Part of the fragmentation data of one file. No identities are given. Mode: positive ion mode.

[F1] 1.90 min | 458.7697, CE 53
[
122.9245 : 100
206.8858 : 78
290.8471 : 26
]

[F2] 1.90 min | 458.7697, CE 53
[
122.9245 : 100
206.8859 : 81
290.8474 : 23
]

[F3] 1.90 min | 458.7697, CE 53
[
122.9245 : 100
206.8858 : 83
290.8475 : 26
]

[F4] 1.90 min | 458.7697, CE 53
[
122.9244 : 100
206.8858 : 78
290.8471 : 25
]

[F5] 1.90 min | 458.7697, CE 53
[
122.9245 : 100
206.8859 : 80
290.8471 : 23
]

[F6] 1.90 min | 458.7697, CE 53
[
122.9245 : 100
206.8860 : 78
290.8474 : 21
]

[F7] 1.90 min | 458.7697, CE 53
[
122.9245 : 100
206.8859 : 81
290.8474 : 25
]

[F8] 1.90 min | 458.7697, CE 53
[
122.9244 : 100
206.8858 : 72
290.8472 : 22
]

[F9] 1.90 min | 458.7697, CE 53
[
122.9245 : 100
206.8859 : 75
290.8473 : 21
]

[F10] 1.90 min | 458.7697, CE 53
[
122.9244 : 100
206.8858 : 88
290.8470 : 29
]

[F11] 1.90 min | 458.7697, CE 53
[
122.9245 : 100
206.8858 : 77
290.8472 : 25
]

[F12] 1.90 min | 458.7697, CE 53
[
122.9245 : 100
206.8860 : 72
290.8469 : 21
]

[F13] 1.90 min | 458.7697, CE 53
[
122.9245 : 100
206.8859 : 79
290.8474 : 22
]

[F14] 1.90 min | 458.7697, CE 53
[
122.9245 : 100
206.8859 : 80
290.8472 : 25
]

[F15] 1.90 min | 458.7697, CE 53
[
122.9245 : 100
206.8859 : 92
208.9730 : 5
212.8518 : 7
290.8468 : 29
374.9072 : 6
]

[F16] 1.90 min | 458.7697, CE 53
[
122.9245 : 100
206.8859 : 82
290.8471 : 27
]

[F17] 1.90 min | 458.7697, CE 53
[
122.9245 : 100
206.8859 : 79
290.8472 : 25
]

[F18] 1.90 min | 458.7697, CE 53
[
122.9245 : 100
206.8860 : 73
290.8475 : 21
]

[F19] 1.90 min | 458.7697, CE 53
[
122.9245 : 100
206.8859 : 72
290.8474 : 23
]

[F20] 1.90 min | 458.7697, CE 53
[
122.9245 : 100
206.8859 : 85
290.8472 : 26
]

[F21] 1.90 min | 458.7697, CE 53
[
122.9245 : 100
206.8858 : 76
290.8471 : 21
]

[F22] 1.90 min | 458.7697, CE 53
[
122.9245 : 100
206.8859 : 82
290.8473 : 27
]

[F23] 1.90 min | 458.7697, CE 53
[
122.9245 : 100
206.8859 : 80
290.8473 : 25
]

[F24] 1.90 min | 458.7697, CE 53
[
122.9245 : 100
206.8859 : 75
290.8474 : 21
]

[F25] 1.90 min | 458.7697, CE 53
[
122.9245 : 100
206.8859 : 81
290.8472 : 24
]

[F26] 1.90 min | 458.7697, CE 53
[
122.9245 : 100
206.8859 : 75
290.8470 : 22
]

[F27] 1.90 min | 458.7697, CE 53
[
122.9244 : 100
206.8857 : 76
290.8470 : 24
]

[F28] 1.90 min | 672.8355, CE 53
[
122.9244 : 26
206.8858 : 7
251.0307 : 100
252.0345 : 4
252.8814 : 3
253.0286 : 39
290.8478 : 5
292.8455 : 4
334.9917 : 29
336.8439 : 33
336.9901 : 20
418.9529 : 16
420.8055 : 8
420.9531 : 23
]

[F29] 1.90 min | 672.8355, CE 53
[
122.9245 : 22
124.9224 : 5
206.8858 : 8
208.8842 : 5
251.0307 : 100
252.0331 : 4
253.0291 : 37
290.8469 : 7
292.8448 : 6
334.9919 : 30
336.8436 : 15
336.9904 : 19
418.9530 : 18
420.9521 : 21
]

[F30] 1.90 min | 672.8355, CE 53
[
122.9245 : 26
124.9226 : 4
206.8861 : 6
251.0307 : 100
252.0331 : 4
253.0287 : 35
290.8468 : 5
292.8454 : 4
334.9916 : 28
336.8440 : 30
336.9901 : 21
418.9537 : 15
420.8050 : 6
420.9528 : 23
]

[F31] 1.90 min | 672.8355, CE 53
[
122.9245 : 33
124.9225 : 5
206.8860 : 9
208.8836 : 5
251.0307 : 100
253.0288 : 37
290.8466 : 7
292.8464 : 5
334.9919 : 30
336.8438 : 38
336.9902 : 21
418.9532 : 15
420.8043 : 8
420.9529 : 20
]

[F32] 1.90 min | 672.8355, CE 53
[
122.9245 : 36
206.8857 : 9
251.0307 : 100
252.0331 : 4
252.8823 : 5
253.0287 : 40
290.8459 : 5
292.8454 : 4
334.9917 : 30
336.8440 : 43
336.9902 : 22
418.9537 : 16
420.8055 : 11
420.9532 : 22
]

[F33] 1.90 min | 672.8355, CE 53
[
122.9245 : 24
124.9224 : 3
206.8855 : 6
251.0308 : 100
252.0339 : 4
253.0290 : 35
290.8471 : 4
292.8451 : 3
334.9920 : 28
336.8440 : 26
336.9901 : 20
418.9536 : 19
420.8062 : 6
420.9532 : 22
]

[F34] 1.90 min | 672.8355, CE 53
[
122.9246 : 29
124.9223 : 10
206.8859 : 17
208.8845 : 10
208.9726 : 29
251.0307 : 100
253.0289 : 36
290.8469 : 12
292.8453 : 11
334.9919 : 28
336.9908 : 21
418.9537 : 16
420.9527 : 18
421.0406 : 16
]

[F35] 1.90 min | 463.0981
[
251.0307 : 100
252.0343 : 5
253.0287 : 13
334.9919 : 31
336.9900 : 7
387.1866 : 6
463.0982 : 7
]

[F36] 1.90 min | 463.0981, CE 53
[
122.9246 : 7
124.9226 : 8
208.8839 : 9
210.8821 : 3
251.0308 : 100
]

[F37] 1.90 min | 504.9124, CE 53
[
122.9246 : 21
251.0309 : 100
252.0341 : 3
253.0290 : 64
334.9928 : 14
336.8441 : 23
336.9906 : 21
]

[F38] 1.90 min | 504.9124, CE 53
[
122.9246 : 5
208.9727 : 25
251.0308 : 100
253.0290 : 46
334.9929 : 9
336.8442 : 5
336.9906 : 15
421.0403 : 12
]

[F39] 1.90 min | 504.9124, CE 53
[
122.9246 : 23
251.0308 : 100
252.8829 : 4
253.0288 : 61
334.9921 : 15
336.8439 : 29
336.9908 : 23
]

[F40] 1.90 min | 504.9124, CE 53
[
122.9245 : 26
251.0308 : 100
252.0327 : 3
252.8819 : 5
253.0289 : 62
334.9919 : 14
336.8439 : 38
336.9907 : 19
]

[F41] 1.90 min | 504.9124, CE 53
[
122.9244 : 18
251.0308 : 100
252.0343 : 4
252.8831 : 3
253.0289 : 64
334.9922 : 13
336.8441 : 22
336.9905 : 21
]

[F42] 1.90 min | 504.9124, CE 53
[
122.9244 : 8
208.9720 : 8
251.0306 : 100
252.0337 : 3
253.0290 : 63
334.9923 : 13
336.8433 : 8
336.9905 : 21
421.0405 : 4
]

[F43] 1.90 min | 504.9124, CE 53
[
122.9245 : 17
251.0309 : 100
252.0335 : 3
253.0290 : 58
334.9922 : 13
336.8442 : 19
336.9910 : 19
420.9610 : 4
]

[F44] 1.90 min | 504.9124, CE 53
[
122.9245 : 20
251.0308 : 100
252.8837 : 4
253.0290 : 63
334.9922 : 16
336.8444 : 28
336.9905 : 23
]

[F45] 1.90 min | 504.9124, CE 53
[
122.9245 : 21
251.0307 : 100
252.0344 : 3
253.0289 : 61
334.9918 : 12
336.8436 : 20
336.9905 : 19
]

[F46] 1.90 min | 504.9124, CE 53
[
122.9248 : 6
208.9725 : 10
251.0307 : 100
252.0340 : 3
253.0291 : 57
334.9917 : 13
336.8438 : 7
336.9910 : 18
421.0419 : 5
]

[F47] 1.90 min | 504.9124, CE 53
[
122.9245 : 23
251.0307 : 100
252.8835 : 4
253.0290 : 65
334.9920 : 13
336.8441 : 32
336.9908 : 21
]

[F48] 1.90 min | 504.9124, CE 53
[
122.9243 : 4
251.0306 : 100
253.0289 : 60
334.9916 : 14
336.8448 : 6
336.9904 : 23
]

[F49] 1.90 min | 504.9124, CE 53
[
122.9244 : 6
208.9723 : 9
251.0308 : 100
252.0333 : 3
253.0292 : 59
334.9920 : 15
336.8446 : 6
336.9909 : 23
421.0413 : 4
]

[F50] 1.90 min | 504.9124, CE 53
[
122.9246 : 16
251.0308 : 100
252.8827 : 3
253.0291 : 58
334.9922 : 13
336.8443 : 22
336.9908 : 19
]

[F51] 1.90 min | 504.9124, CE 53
[
122.9244 : 12
251.0307 : 100
252.0335 : 4
253.0289 : 61
334.9914 : 14
336.8438 : 15
336.9908 : 18
]

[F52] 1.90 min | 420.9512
[
122.9245 : 100
124.9226 : 15
196.0482 : 8
206.8858 : 65
208.8840 : 15
213.0748 : 90
251.0307 : 72
253.0287 : 10
290.8472 : 93
292.8452 : 26
334.9920 : 25
374.8085 : 11
418.9534 : 26
420.9514 : 8
]

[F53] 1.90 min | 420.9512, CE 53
[
122.9245 : 32
251.0307 : 100
252.0337 : 3
252.8824 : 6
253.0290 : 96
336.8437 : 21
336.9939 : 6
]

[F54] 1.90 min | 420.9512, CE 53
[
122.9244 : 7
208.9726 : 27
251.0308 : 100
253.0290 : 68
336.8442 : 4
336.9892 : 3
]

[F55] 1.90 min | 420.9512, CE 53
[
122.9243 : 5
208.9724 : 31
251.0307 : 100
253.0290 : 61
336.8438 : 3
]

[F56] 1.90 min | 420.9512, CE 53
[
122.9244 : 18
251.0307 : 100
252.0336 : 3
252.8831 : 4
253.0289 : 89
336.8444 : 14
336.9917 : 5
]

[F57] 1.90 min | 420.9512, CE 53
[
122.9245 : 33
251.0308 : 98
252.0329 : 3
252.8817 : 8
253.0289 : 100
336.8432 : 26
336.9914 : 5
]

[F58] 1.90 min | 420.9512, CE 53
[
122.9245 : 4
208.9723 : 25
251.0306 : 100
253.0290 : 66
336.9891 : 3
]

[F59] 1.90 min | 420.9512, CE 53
[
122.9245 : 34
223.0246 : 9
251.0307 : 100
252.0320 : 3
252.8827 : 7
253.0288 : 93
336.8433 : 18
337.0025 : 12
]

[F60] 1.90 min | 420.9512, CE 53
[
122.9243 : 6
208.9722 : 7
251.0307 : 100
252.0329 : 3
253.0290 : 89
336.8424 : 6
336.9904 : 4
]

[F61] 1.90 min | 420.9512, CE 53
[
122.9245 : 11
251.0307 : 96
252.0340 : 3
252.8822 : 4
253.0289 : 100
336.8439 : 8
336.9904 : 5
]

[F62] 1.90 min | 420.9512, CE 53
[
122.9247 : 10
251.0307 : 99
253.0290 : 100
336.8439 : 7
336.9884 : 4
]

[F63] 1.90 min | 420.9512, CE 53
[
122.9244 : 12
208.9719 : 9
251.0308 : 100
253.0291 : 89
336.8435 : 6
336.9910 : 3
]

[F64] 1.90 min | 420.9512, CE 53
[
122.9245 : 28
251.0306 : 100
252.8828 : 8
253.0288 : 98
336.8441 : 19
336.9958 : 5
]

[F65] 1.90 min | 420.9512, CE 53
[
122.9246 : 6
208.9725 : 27
251.0307 : 100
252.0333 : 3
253.0289 : 73
336.8423 : 4
336.9894 : 3
]

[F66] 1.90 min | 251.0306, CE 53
[
209.0098 : 4
251.0309 : 100
]

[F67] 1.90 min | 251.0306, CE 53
[
251.0307 : 100
]

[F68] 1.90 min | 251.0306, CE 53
[
209.0086 : 4
251.0308 : 100
]

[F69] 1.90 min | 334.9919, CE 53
[
251.0308 : 100
]

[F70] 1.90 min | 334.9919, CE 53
[
251.0308 : 100
]

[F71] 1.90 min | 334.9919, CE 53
[
251.0308 : 100
]

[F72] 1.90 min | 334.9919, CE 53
[
251.0308 : 100
]

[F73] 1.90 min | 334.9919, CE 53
[
251.0308 : 100
]

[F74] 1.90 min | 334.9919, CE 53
[
251.0308 : 100
]

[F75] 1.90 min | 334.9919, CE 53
[
251.0307 : 100
]

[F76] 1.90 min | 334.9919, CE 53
[
251.0308 : 100
]

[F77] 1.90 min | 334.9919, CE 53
[
251.0307 : 100
]

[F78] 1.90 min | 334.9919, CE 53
[
251.0307 : 100
]

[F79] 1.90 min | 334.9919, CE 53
[
251.0307 : 100
]

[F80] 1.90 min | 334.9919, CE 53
[
251.0307 : 100
]

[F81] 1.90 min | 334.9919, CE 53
[
251.0306 : 100
]

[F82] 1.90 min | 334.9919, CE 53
[
251.0309 : 100
]

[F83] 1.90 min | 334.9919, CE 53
[
251.0307 : 100
]

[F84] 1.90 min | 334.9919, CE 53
[
251.0307 : 100
]

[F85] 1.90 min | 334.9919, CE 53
[
251.0307 : 100
]

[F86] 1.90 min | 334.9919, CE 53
[
251.0307 : 100
]

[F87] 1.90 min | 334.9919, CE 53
[
251.0306 : 100
]

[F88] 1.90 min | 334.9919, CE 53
[
251.0307 : 100
]

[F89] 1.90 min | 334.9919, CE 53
[
251.0309 : 100
]

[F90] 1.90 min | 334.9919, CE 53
[
251.0307 : 100
]

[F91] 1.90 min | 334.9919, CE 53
[
251.0306 : 100
]
